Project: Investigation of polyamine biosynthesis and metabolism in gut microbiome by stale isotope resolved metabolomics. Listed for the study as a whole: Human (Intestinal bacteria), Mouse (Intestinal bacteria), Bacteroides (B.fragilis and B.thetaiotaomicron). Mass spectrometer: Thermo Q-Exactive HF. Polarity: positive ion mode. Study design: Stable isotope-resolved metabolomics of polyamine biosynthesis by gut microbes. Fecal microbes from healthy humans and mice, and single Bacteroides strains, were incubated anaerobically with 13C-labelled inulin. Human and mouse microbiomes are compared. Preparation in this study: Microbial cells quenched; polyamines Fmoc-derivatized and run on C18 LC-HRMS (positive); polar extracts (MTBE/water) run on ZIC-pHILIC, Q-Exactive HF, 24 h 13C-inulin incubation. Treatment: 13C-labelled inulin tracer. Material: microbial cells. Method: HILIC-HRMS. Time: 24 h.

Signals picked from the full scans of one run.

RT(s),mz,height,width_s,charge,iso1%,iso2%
568,178.1096,3.0e5,12,-,-,-
568,130.0975,2.0e5,10,-,-,-
568,84.0449,2.6e6,5,-,-,-
568,106.0865,2.2e6,3,-,-,-
568,87.0445,2.1e6,8,-,-,-
568,86.0605,1.7e6,8,1,5,-
568,134.0632,1.6e6,1,-,-,-
568,116.1435,1.6e6,7,-,-,-
568,92.0621,1.4e6,8,-,-,-
568,103.1250,4.3e5,3,-,-,-
568,79.0218,3.4e5,8,-,-,-
568,115.0755,2.1e5,6,-,-,-
569,180.1162,2.4e5,12,-,-,-
571,80.0501,1.8e6,2,-,-,-
571,147.0763,1.0e6,8,-,-,-
572,310.1757,5.7e5,15,-,-,-
572,195.0877,3.7e5,9,-,-,-
572,272.1714,3.2e5,15,-,-,-
572,373.1714,3.1e5,12,1,26,-
572,84.0449,2.7e6,3,-,-,-
572,73.0655,2.6e6,3,1,5,-
572,87.0445,1.9e6,2,-,-,-
572,133.0858,1.7e6,3,1,9,-
572,174.0670,1.7e6,10,-,-,-
572,194.0844,1.4e6,11,-,-,-
572,76.0399,1.3e6,2,-,-,-
572,172.0603,8.8e5,10,-,-,-
572,148.0542,7.5e5,8,-,-,-
572,136.0513,3.7e5,3,-,-,-
572,103.1250,3.7e5,3,-,-,-
572,108.0842,3.7e5,5,-,-,-
572,378.0783,3.1e5,10,-,-,-
572,197.0944,2.8e5,7,-,-,-
572,119.0835,2.5e5,9,-,-,-
572,179.1128,2.2e5,13,-,-,-
573,99.0808,2.3e5,3,-,-,-
574,74.0607,2.2e6,1,-,-,-
574,84.0449,1.8e6,2,-,-,-
574,307.1496,2.3e5,8,-,-,-
574,173.0637,2.0e5,7,-,-,-
574,136.0513,4.1e5,2,-,-,-
575,76.0399,2.0e6,2,-,-,-
575,196.0910,8.2e5,10,-,-,-
575,148.0541,7.8e5,7,-,-,-
575,309.1563,3.8e5,9,-,-,-
575,338.1818,7.9e5,10,1,15,-
575,329.1736,4.9e5,22,-,-,-
575,212.0043,4.9e5,22,-,-,-
575,294.9849,3.8e5,14,-,-,-
575,303.1771,3.5e5,13,-,-,-
575,116.0344,2.8e5,3,-,-,-
575,245.0765,2.3e5,8,-,-,-
575,339.1305,2.0e5,9,-,-,-
576,87.0446,5.9e5,4,-,-,-
577,84.0450,2.4e6,4,-,-,-
577,76.0400,1.9e6,3,-,-,-
578,104.0709,2.5e6,5,-,-,-
578,203.1136,1.7e6,10,-,-,-
578,216.0629,6.6e5,12,1,14,-
578,269.0257,4.9e5,13,-,-,-
578,221.0796,4.1e5,14,-,-,-
578,209.9709,4.1e5,5,-,-,-
578,130.0448,2.7e5,6,-,-,-
578,148.0964,2.5e5,9,-,-,-
578,121.0859,2.4e5,1,-,-,-
578,130.0550,2.4e5,5,-,-,-
578,372.1011,2.4e5,2,-,-,-
578,408.0525,2.1e5,9,-,-,-
578,148.0700,2.8e5,9,-,-,-
579,84.0449,2.6e6,2,-,-,-
579,100.0761,1.8e6,3,-,-,-
579,102.1244,3.9e5,4,-,-,-
580,148.0651,8.1e5,13,-,-,-
581,74.0971,2.2e6,2,-,-,-
581,136.0513,1.5e6,4,-,-,-
581,88.0398,1.4e6,9,-,-,-
581,159.0762,9.9e5,3,-,-,-
582,148.0665,1.4e6,13,-,-,-
582,148.1089,6.2e5,7,-,-,-
582,88.0583,4.3e5,10,-,-,-
582,299.0363,3.6e5,15,-,-,-
583,80.0500,1.7e6,4,-,-,-
584,136.0214,2.1e6,36,-,-,-
584,133.0598,1.2e6,2,-,-,-
584,149.0575,9.6e5,10,-,-,-
584,131.0339,5.6e5,2,-,-,-
584,150.0755,2.4e5,5,-,-,-
586,177.0214,2.5e6,5,1,6,4
586,242.1859,8.0e5,14,1,14,-
586,333.1875,6.5e5,12,1,17,-
586,242.0147,4.7e5,3,-,-,-
586,172.0714,4.7e5,9,-,-,-
586,275.1709,4.6e5,15,1,17,22
586,346.2080,2.9e5,4,-,-,-
586,216.0297,2.7e5,2,-,-,-
586,175.1714,2.6e5,10,-,-,-
586,291.2161,2.4e5,2,-,-,-
586,205.1180,2.3e5,2,-,-,-
586,130.0458,2.2e5,1,-,-,-
586,128.1069,2.2e5,2,-,-,-
586,319.2837,2.1e5,3,-,-,-
586,279.2719,2.0e5,3,-,-,-
587,101.0600,1.1e6,4,-,-,-
587,74.0243,5.0e5,3,-,-,-
587,158.1173,2.9e5,13,-,-,-
589,76.0400,2.5e6,2,-,-,-
590,116.0344,1.1e6,8,-,-,-
590,74.0243,5.6e5,3,-,-,-
591,76.0399,2.3e6,1,-,-,-
592,138.0580,8.9e5,4,-,-,-
593,189.0899,2.0e6,14,-,-,-
593,116.0344,2.0e6,7,1,6,-
593,90.0465,1.8e6,14,1,6,-
593,248.1125,1.4e6,8,1,13,22
593,219.0973,1.3e6,12,1,9,12
593,60.0452,1.2e6,18,-,-,-
593,74.0243,8.9e5,2,-,-,-
593,219.1529,7.7e5,15,-,-,-
593,88.0762,7.1e5,5,-,-,-
593,251.1725,6.0e5,11,-,-,-
593,250.1693,5.9e5,11,-,-,-
593,76.0310,5.9e5,14,-,-,-
593,201.0868,5.7e5,10,1,16,-
593,113.0711,5.4e5,10,-,-,-
593,177.1003,4.5e5,10,-,-,-
593,305.1816,4.4e5,20,-,-,-
593,249.1657,4.3e5,15,-,-,-
593,79.0218,3.5e5,2,-,-,-
593,70.0659,3.3e5,3,-,-,-
593,118.0612,2.8e5,3,-,-,-
593,198.0847,2.6e5,7,-,-,-
593,180.1162,2.5e5,13,-,-,-
593,278.1244,2.4e5,8,-,-,-
593,285.1190,2.4e5,2,-,-,-
593,374.2140,2.4e5,9,-,-,-
593,173.1647,2.4e5,9,-,-,-
593,72.0815,2.4e5,8,-,-,-
593,188.0866,2.1e5,17,-,-,-
593,420.1428,2.0e5,8,-,-,-
593,111.0555,2.0e5,3,-,-,-
593,231.1267,2.6e5,7,-,-,-
596,130.0499,2.4e6,2,-,-,-
596,152.0737,1.4e6,2,-,-,-
596,138.0581,1.1e6,3,-,-,-
596,132.0566,4.4e5,8,-,-,-
596,162.0581,3.2e5,8,-,-,-
596,176.1109,3.0e5,6,-,-,-
596,70.0659,2.9e5,3,-,-,-
596,262.0032,2.7e5,11,-,-,-
596,176.0963,2.3e5,8,-,-,-
596,115.0867,2.3e5,10,-,-,-
596,134.0499,2.2e5,7,-,-,-
596,149.0447,2.1e5,2,-,-,-
598,221.1597,3.0e5,13,-,-,-
599,163.0614,1.3e6,12,-,-,-
599,158.0447,7.6e5,13,1,16,-
599,161.0547,7.2e5,11,-,-,-
599,224.1697,4.0e5,14,-,-,-
599,160.0514,1.3e6,12,-,-,-
599,180.0686,1.2e6,11,-,-,-
599,220.1564,8.5e5,15,-,-,-
599,146.0269,6.4e5,5,-,-,-
599,225.1731,4.1e5,14,-,-,-
599,118.0411,3.0e5,13,-,-,-
599,259.9876,2.7e5,15,-,-,-
599,262.9953,2.6e5,16,-,-,-
599,384.1145,2.2e5,9,-,-,-
599,70.0659,2.2e5,4,-,-,-
599,223.1663,2.1e5,8,-,-,-
599,464.1985,2.0e5,11,-,-,-
599,176.0553,2.4e6,13,1,19,-
599,179.0653,2.4e6,13,-,-,-
599,122.0635,1.0e6,14,1,6,-
599,162.0581,3.4e5,5,-,-,-
599,222.1631,2.4e5,15,-,-,-
600,88.0398,2.2e6,9,1,8,-
600,138.0581,9.7e5,10,-,-,-
601,116.0344,1.7e6,2,-,-,-
601,119.0444,1.4e6,14,1,5,-
604,99.0809,2.6e5,2,-,-,-
605,73.0655,2.2e6,2,1,4,-
605,116.0344,1.5e6,3,-,-,-
605,133.0859,1.5e6,6,1,8,-
605,135.0481,1.2e6,2,-,-,-
605,60.0452,9.2e5,8,-,-,-
605,292.2842,6.7e5,58,1,19,-
605,193.1434,5.5e5,8,1,7,-
605,152.0737,4.6e5,5,-,-,-
605,120.0656,4.0e5,9,-,-,-
605,260.9800,3.1e5,15,-,-,-
605,160.1718,3.1e5,8,-,-,-
605,118.0411,2.2e5,2,-,-,-
605,137.0592,2.1e5,21,-,-,-
605,245.1129,1.9e6,11,1,11,-
605,248.1603,1.7e6,26,-,-,-
605,284.1714,1.1e6,8,1,14,-
605,249.1078,9.0e5,14,1,12,-
605,336.1396,4.4e5,13,1,16,-
605,310.1129,3.9e5,10,-,-,-
605,142.5894,3.2e5,5,-,-,-
